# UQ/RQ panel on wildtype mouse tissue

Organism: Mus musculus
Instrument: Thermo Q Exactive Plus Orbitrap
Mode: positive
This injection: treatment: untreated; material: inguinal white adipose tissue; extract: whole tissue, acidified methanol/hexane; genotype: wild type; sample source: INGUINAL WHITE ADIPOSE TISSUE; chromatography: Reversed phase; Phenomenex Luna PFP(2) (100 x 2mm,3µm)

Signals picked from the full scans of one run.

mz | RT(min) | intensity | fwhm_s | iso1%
815.6 | 6.03 | 1.6e4 | 6 | -
966.8 | 6.03 | 1.2e4 | 14 | -
888.7 | 6.04 | 2.7e4 | 15 | -
950.8 | 6.04 | 2.5e4 | 5 | -
657.5 | 6.04 | 2.3e4 | 4 | -
985.7 | 6.04 | 1.8e4 | 31 | -
836.7 | 6.04 | 1.7e4 | 8 | -
743.5 | 6.04 | 1.1e4 | 15 | -
696.6 | 6.04 | 1.0e4 | 9 | -
756.6 | 6.04 | 9.8e3 | 18 | -
730.7 | 6.04 | 9.0e3 | 19 | -
612.5 | 6.05 | 1.9e4 | 4 | -
796.5 | 6.05 | 1.6e4 | 20 | -
946.9 | 6.05 | 1.3e4 | 7 | -
962.2 | 6.05 | 1.1e4 | 4 | -
694.6 | 6.05 | 1.1e4 | 4 | -
615.6 | 6.06 | 4.0e4 | 22 | -
815.6 | 6.07 | 1.2e4 | 6 | -
974.8 | 6.08 | 1.8e4 | 5 | 85
626.6 | 6.08 | 1.5e4 | 10 | -
687.6 | 6.08 | 1.0e4 | 17 | -
995.7 | 6.09 | 2.5e4 | 8 | 60
979.8 | 6.09 | 2.0e4 | 6 | 74
625.5 | 6.09 | 1.8e4 | 6 | -
742.6 | 6.10 | 8.8e3 | 16 | -
623.5 | 6.11 | 2.7e4 | 7 | 43
657.5 | 6.11 | 2.4e4 | 4 | -
654.6 | 6.11 | 2.3e4 | 8 | -
692.6 | 6.11 | 2.1e4 | 16 | -
757.6 | 6.11 | 1.6e4 | 7 | -
689.5 | 6.11 | 1.4e4 | 16 | -
831.6 | 6.11 | 1.3e4 | 34 | -
636.5 | 6.11 | 1.2e4 | 11 | -
725.5 | 6.11 | 1.0e4 | 12 | -
837.7 | 6.12 | 3.3e4 | 4 | 63
859.8 | 6.12 | 2.6e4 | 4 | -
613.6 | 6.12 | 1.4e4 | 6 | -
704.5 | 6.12 | 1.2e4 | 9 | -
735.5 | 6.12 | 9.8e3 | 5 | -
738.5 | 6.12 | 9.7e3 | 17 | -
